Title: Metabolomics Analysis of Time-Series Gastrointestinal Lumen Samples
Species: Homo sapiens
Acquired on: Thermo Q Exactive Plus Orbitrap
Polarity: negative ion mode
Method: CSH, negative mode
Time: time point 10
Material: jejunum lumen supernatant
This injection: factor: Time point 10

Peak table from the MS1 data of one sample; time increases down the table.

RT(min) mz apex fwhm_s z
6.97 129.054 1.2e5 4 -
6.97 634.521 7.5e5 4 1
6.98 141.000 8.2e5 41 -
6.98 644.550 2.5e5 4 1
6.99 639.519 4.1e5 5 1
6.99 409.290 1.1e5 5 -
6.99 297.997 1.1e5 5 -
6.99 508.348 1.4e5 6 -
7.00 115.919 1.3e5 8 -
7.00 156.980 1.3e5 4 -
7.00 156.996 1.2e5 4 -
7.00 441.279 1.1e5 5 -
7.01 491.358 1.2e6 9 1
7.01 481.329 6.3e5 9 1
7.01 331.266 4.7e5 10 -
7.01 419.318 4.4e5 9 -
7.01 439.282 2.9e5 6 -
7.01 683.528 2.2e5 6 -
7.01 445.352 2.1e5 2 -
7.01 155.945 1.8e5 13 -
7.01 414.886 1.5e5 4 -
7.01 795.593 1.4e5 3 -
7.01 409.243 1.3e5 4 -
7.01 269.088 1.2e5 5 -
7.02 667.541 6.5e5 5 -
7.02 449.311 6.1e5 9 -
7.02 282.251 4.2e5 8 -
7.02 169.887 2.4e5 5 -
7.02 434.338 2.2e5 5 -
7.02 465.325 1.7e5 2 -
7.02 418.912 1.6e5 4 -
7.02 143.020 1.4e5 6 -
7.02 294.179 1.3e5 3 -
7.02 484.328 1.3e5 3 -
7.02 508.373 1.1e5 8 -
7.03 682.560 4.9e5 5 -
7.03 316.103 2.2e5 7 -
7.04 139.005 6.0e5 9 -
7.04 344.134 3.7e5 6 -
7.04 723.558 2.9e5 5 1
7.04 135.034 2.6e5 22 -
7.04 507.513 2.4e5 9 -
7.04 709.542 1.5e5 2 -
7.04 286.111 1.4e5 8 -
7.04 777.591 1.4e5 5 1
7.04 288.030 1.2e5 5 -
7.05 662.535 3.0e5 5 1
7.05 450.314 2.3e5 7 -
7.05 287.993 1.8e5 9 -
7.05 157.085 1.6e5 4 -
7.05 396.929 1.5e5 6 -
7.06 358.150 7.5e5 9 1
7.06 682.524 3.9e5 5 -
7.06 199.169 1.5e5 6 -
7.06 379.267 1.4e5 8 -
7.06 126.091 1.3e5 7 -
7.06 169.892 1.2e5 5 -
7.06 378.275 6.1e5 10 -
7.06 393.294 2.9e5 7 -
7.06 143.106 2.9e5 52 -
7.06 325.183 2.5e5 4 -
7.06 405.302 1.3e5 5 -
7.07 433.334 7.1e5 10 -
7.07 293.175 5.8e5 7 -
7.07 577.413 3.3e5 8 -
7.07 298.129 3.2e5 9 -
7.07 619.460 3.2e5 4 1
7.07 393.283 3.0e5 13 -
7.07 230.048 2.6e5 9 -
7.07 652.587 1.5e5 4 -
7.07 420.322 1.5e5 6 -
7.07 256.082 1.4e5 9 -
7.08 212.133 1.2e6 2 -
7.08 118.028 2.4e5 8 -
7.08 311.168 2.4e5 21 -
7.08 437.435 2.3e5 3 -
7.08 284.267 1.9e5 4 -
7.08 370.243 1.9e5 8 -
7.08 705.551 1.5e5 3 -
7.09 220.019 2.1e5 4 -
7.09 394.262 1.7e5 3 -
7.09 148.112 1.7e5 10 -
7.09 819.637 1.5e5 4 -
7.10 212.926 2.6e5 5 -
7.10 211.226 2.3e5 5 -
7.10 508.516 1.2e5 9 -
7.11 286.911 3.3e5 30 -
7.11 212.052 2.3e5 14 -
7.11 578.415 2.0e5 5 -
7.11 137.026 1.9e5 4 -
7.11 310.901 1.7e5 2 -
7.11 226.053 1.2e5 3 -
7.13 445.220 2.2e5 12 -
7.14 127.000 1.2e6 2 -
7.14 212.133 1.1e6 2 -
7.14 138.018 1.1e5 3 -
7.14 213.022 1.4e5 9 -
7.17 212.020 9.3e5 3 -
7.17 288.908 1.9e5 12 -
7.17 336.963 1.4e5 12 -
7.17 300.911 1.1e5 24 -
7.18 214.080 8.7e5 4 1
7.18 232.978 1.6e5 2 -
7.20 212.052 2.4e5 9 -
7.20 848.637 1.6e5 4 -
7.20 872.681 1.1e5 2 -
7.21 212.133 1.0e6 2 -
7.22 212.096 3.0e5 2 -
7.22 135.034 2.6e5 18 -
7.22 211.226 2.1e5 6 -
7.23 213.089 1.9e5 6 -
7.23 140.984 1.2e5 5 -
7.26 880.663 1.3e5 3 1
7.26 146.964 1.1e5 1 -
7.27 212.020 9.4e5 2 -
7.27 904.708 1.8e5 2 -
7.27 213.136 1.5e5 3 -
7.27 844.687 1.4e5 4 -
7.29 651.602 1.4e5 3 -
7.29 628.562 1.1e5 2 -
7.30 212.103 1.2e5 4 -
7.31 137.026 1.8e5 4 -
7.31 667.550 1.1e5 2 -
7.31 627.558 2.5e5 4 -
7.33 292.891 2.0e5 19 -
7.34 391.273 1.2e5 2 -
7.35 129.090 1.1e5 3 -
7.35 137.026 1.3e5 2 -
7.39 358.945 1.4e5 7 -
7.39 284.267 1.3e5 2 -
7.39 279.232 1.7e5 7 -
7.40 119.023 1.1e5 5 -
7.41 218.962 1.2e5 2 -
7.42 869.557 3.2e5 4 1
7.44 705.551 1.1e5 3 -
7.45 451.450 2.9e5 4 1
7.45 232.978 1.6e5 4 -
7.45 215.081 1.1e5 3 -
7.46 492.361 1.7e5 2 -
7.46 216.076 1.1e5 4 -
7.47 212.927 3.7e5 2 -
7.47 211.226 3.3e5 2 -
7.47 212.099 2.0e5 8 -
7.48 212.045 1.5e5 3 -
7.48 215.081 1.3e5 1 -
7.48 212.106 1.2e5 2 -
7.49 137.026 1.7e5 7 -
7.50 214.065 1.2e5 2 -
7.50 300.911 1.1e5 7 -
7.50 288.908 1.9e5 4 -
7.51 864.651 1.4e5 2 -
7.52 212.052 3.0e5 2 -
7.52 886.698 1.7e5 4 -
7.52 826.675 1.5e5 3 1
7.52 157.085 1.2e5 4 -
7.53 862.653 2.0e5 4 1
7.54 316.983 1.1e5 3 -
7.54 345.015 1.1e5 9 -
7.54 887.700 1.5e5 2 -
7.54 276.942 1.4e5 5 -
7.56 642.538 1.1e5 4 -
7.57 483.326 1.2e5 7 -
7.58 631.506 6.3e5 5 1
7.58 641.535 2.0e5 4 -
7.58 137.026 1.3e5 3 -
7.58 135.034 2.2e5 4 -
7.58 116.927 1.3e5 2 -
7.59 655.550 1.2e6 5 1
7.59 311.168 1.8e5 3 -
7.63 212.127 6.9e5 2 -
7.63 156.942 1.2e5 2 -
7.64 667.550 1.5e5 3 -
7.64 657.521 3.3e5 5 1
7.64 393.295 2.4e5 4 -
7.64 439.282 1.5e5 4 -
7.64 213.136 1.4e5 6 -
7.65 212.020 1.1e6 5 1
7.65 681.566 5.6e5 5 1
7.65 212.926 3.1e5 2 -
7.65 492.361 2.0e5 3 -
7.66 211.226 2.8e5 1 -
7.66 344.134 1.7e5 3 -
7.67 707.583 1.4e5 2 -
7.68 213.133 1.5e5 3 -
7.68 135.034 2.7e5 14 -
7.68 212.045 1.5e5 4 -
7.70 682.590 1.1e5 1 -
7.71 212.127 1.1e6 2 -
7.71 213.020 1.5e5 21 -
7.72 212.133 8.7e5 3 -
7.73 619.460 1.4e5 3 -
7.74 492.361 1.7e5 8 -
7.74 656.574 1.7e5 5 1
7.74 212.096 2.6e5 8 -
7.74 213.089 1.8e5 5 -
7.74 137.026 1.3e5 2 -
7.74 146.023 1.2e5 4 -
7.75 447.217 1.1e5 3 -
7.77 707.597 3.6e5 7 1
7.77 577.413 2.3e5 12 1
7.77 344.929 1.5e5 8 -
7.77 549.560 1.2e5 6 -
7.77 297.996 1.2e5 3 -
7.78 211.226 2.5e5 6 -
7.78 215.081 1.1e5 2 -
7.78 143.106 3.1e5 50 -
7.78 137.026 1.6e5 2 -
7.79 139.005 3.7e5 12 -
7.80 288.908 1.6e5 6 -
7.80 196.024 1.2e5 4 -
7.80 194.987 1.1e5 10 -
7.80 288.030 1.1e5 10 -
7.80 269.087 1.1e5 3 -
7.81 394.261 1.4e5 4 -
7.81 129.090 1.1e5 2 -
7.82 316.103 1.4e5 5 -
7.82 212.020 1.1e6 6 -
7.82 212.048 1.8e5 5 -
7.84 316.983 1.1e5 4 -
7.84 212.014 9.6e5 3 -
7.84 705.551 1.1e5 3 -
7.85 426.981 1.2e5 4 -
7.85 359.152 1.1e5 3 -
7.85 215.081 1.1e5 1 -
7.86 414.886 1.4e5 2 -
7.87 370.867 1.2e5 4 -
7.87 232.978 1.5e5 4 -
7.89 212.014 9.2e5 2 -
7.91 492.361 1.8e5 6 -
7.91 213.020 1.6e5 25 -
7.91 115.919 1.2e5 2 -
7.92 240.944 1.7e5 3 -
7.92 345.015 1.2e5 6 -
7.94 344.978 1.4e5 4 -
7.94 135.034 2.3e5 7 -
7.95 212.110 1.1e5 3 -
7.95 276.942 1.2e5 5 -
7.96 213.132 1.4e5 8 -
7.97 139.005 3.5e5 6 -
7.97 128.003 1.1e5 2 -
7.98 426.932 1.5e5 7 -
7.98 156.942 1.1e5 3 -
7.98 316.983 1.2e5 4 -
7.99 140.985 1.7e5 11 -
7.99 215.009 1.7e5 3 -
7.99 138.018 1.1e5 3 -
8.00 135.034 2.4e5 5 -
8.00 215.081 1.1e5 5 -
8.00 212.014 1.1e6 6 -
8.00 141.000 8.0e5 10 -
8.02 233.923 1.7e5 8 -
8.02 115.919 1.5e5 7 -
8.02 336.909 1.3e5 3 -
8.03 141.000 7.9e5 10 1
8.03 300.911 1.1e5 5 -
8.05 143.106 3.7e5 5 -
8.05 619.460 2.2e5 1 -
8.05 396.929 2.0e5 2 -
8.05 670.589 1.8e5 1 -
8.05 455.012 1.7e5 5 -
8.05 412.916 1.4e5 3 -
8.05 448.995 1.3e5 3 -
8.05 577.413 1.2e5 3 -
8.05 700.600 1.2e5 3 -
8.05 121.028 1.2e5 5 -
8.05 146.964 1.2e5 4 -
8.06 135.034 2.4e5 4 -
8.06 310.901 1.7e5 5 -
8.07 141.047 1.6e5 6 -
8.08 212.047 1.9e5 11 -
8.08 171.138 2.0e5 3 -
8.08 156.980 1.4e5 2 -
8.08 215.081 1.1e5 4 -
8.10 116.927 1.3e5 5 -
8.10 398.986 1.3e5 6 -
8.12 212.020 1.2e6 3 1
8.12 194.987 1.1e5 6 -
8.13 212.055 4.5e5 66 -
8.13 135.034 2.8e5 4 -
8.15 413.002 1.2e5 2 -
8.15 409.243 1.1e5 7 -
8.16 300.911 1.2e5 1 -
8.17 212.099 2.7e5 14 -
8.18 359.152 1.1e5 6 -
8.18 420.321 1.3e5 5 -
8.19 262.926 1.1e5 9 -
8.20 212.927 3.5e5 3 -
8.20 211.226 3.3e5 2 -
8.20 137.026 2.3e5 5 -
8.20 126.091 1.5e5 2 -
8.20 465.325 1.4e5 2 -
8.20 491.358 8.2e5 6 1
8.20 344.134 3.4e5 5 -
8.20 686.556 2.5e5 5 1
8.20 284.267 2.3e5 6 -
8.20 316.103 2.0e5 5 -
8.20 220.019 1.5e5 5 -
8.20 269.088 1.5e5 2 -
8.20 288.030 1.3e5 2 -
8.20 445.352 1.3e5 5 -
8.20 415.305 1.2e5 4 -
8.20 479.482 1.2e5 3 -
8.21 139.005 5.1e5 4 -
8.21 304.210 2.0e5 2 -
8.21 483.326 1.9e5 5 -
8.21 279.232 1.8e5 5 -
8.21 819.638 1.7e5 5 1
8.21 507.374 1.7e5 5 -
8.21 450.313 1.6e5 5 -
8.21 276.942 1.5e5 2 -
8.21 666.566 1.3e5 4 -
8.22 439.282 1.9e5 6 -
8.22 370.243 1.6e5 3 -
8.22 287.993 1.4e5 4 -
8.22 620.463 1.3e5 4 -
8.22 383.173 1.3e5 7 -
8.22 227.201 1.3e5 2 -
8.23 481.329 4.8e5 7 1
8.23 141.045 1.9e5 9 -
8.24 777.590 1.2e5 7 -
8.25 298.129 2.5e5 10 -
8.25 619.460 2.2e5 7 -
8.25 434.337 1.4e5 2 -
8.25 159.101 1.1e5 3 -
8.26 212.127 8.0e5 5 -
8.26 141.009 1.4e5 3 -
8.26 795.593 1.2e5 7 -
8.27 213.022 1.4e5 7 -
8.30 135.034 2.9e5 12 -
8.34 213.135 1.4e5 7 -
8.34 398.985 1.1e5 4 -
8.34 199.169 1.3e5 4 -
8.35 232.978 1.5e5 2 -
8.36 440.948 1.1e5 11 -
8.37 176.982 1.8e5 3 -
8.37 212.015 1.1e6 3 -
8.37 137.026 2.4e5 13 -
8.37 213.132 1.4e5 10 -
8.37 684.606 1.3e5 4 1
8.40 212.128 1.2e6 3 -
8.40 577.413 1.7e5 4 -
8.40 310.901 1.4e5 7 -
8.40 415.306 1.2e5 3 -
8.41 135.034 2.4e5 3 -
8.41 508.348 1.2e5 5 -
8.42 212.013 4.9e5 3 -
8.42 445.352 1.1e5 9 -
8.43 146.023 1.6e5 3 -
8.43 116.024 1.1e5 3 -
8.44 508.935 1.4e5 8 -
8.45 213.089 1.6e5 2 -
8.45 873.680 1.5e5 2 -
8.45 137.026 1.4e5 2 -
8.45 262.975 1.1e5 5 -
8.46 370.868 1.1e5 4 -
8.47 129.054 1.4e5 2 -
8.47 156.942 1.3e5 2 -
8.47 420.322 1.1e5 1 -
8.48 116.971 2.6e5 11 -
8.48 483.327 1.4e5 7 -
8.48 297.997 1.3e5 3 -
8.49 128.003 1.3e5 5 -
8.49 212.096 2.3e5 6 -
8.49 137.026 2.1e5 9 -
8.49 404.896 1.2e5 4 -
8.49 302.087 1.1e5 5 -
8.50 875.652 1.4e5 3 -
8.50 348.965 1.2e5 8 -
8.52 212.133 1.0e6 3 -
8.52 212.927 3.2e5 7 -
8.52 211.226 2.7e5 5 -
8.53 215.081 1.3e5 2 -
8.54 352.977 1.2e5 2 -
8.54 269.248 1.1e5 6 -
8.54 284.267 1.6e5 12 -
8.54 819.637 1.3e5 4 1
8.55 404.950 1.2e5 5 -
8.55 136.990 1.1e5 7 -
8.55 235.972 1.1e5 4 -
8.56 212.099 2.2e5 12 -
8.57 213.020 1.6e5 36 -
8.57 115.919 1.4e5 3 -
8.61 213.135 1.6e5 10 -
8.61 486.899 1.2e5 2 -
8.62 212.014 1.0e6 2 -
8.62 325.183 1.6e5 9 -
8.62 404.896 1.2e5 3 -
8.63 440.948 1.1e5 3 -
8.65 224.022 1.2e5 3 -
8.66 141.000 8.4e5 102 -
8.66 118.028 2.0e5 7 -
8.67 278.938 1.2e5 4 -
8.68 370.243 1.2e5 3 -
8.68 482.331 1.1e5 3 -
8.68 118.968 1.8e5 3 -
8.68 322.948 1.3e5 3 -
8.69 577.413 1.1e5 17 -
8.70 619.460 2.8e5 12 -
8.70 276.942 1.8e5 13 -
8.72 279.232 1.5e5 3 -
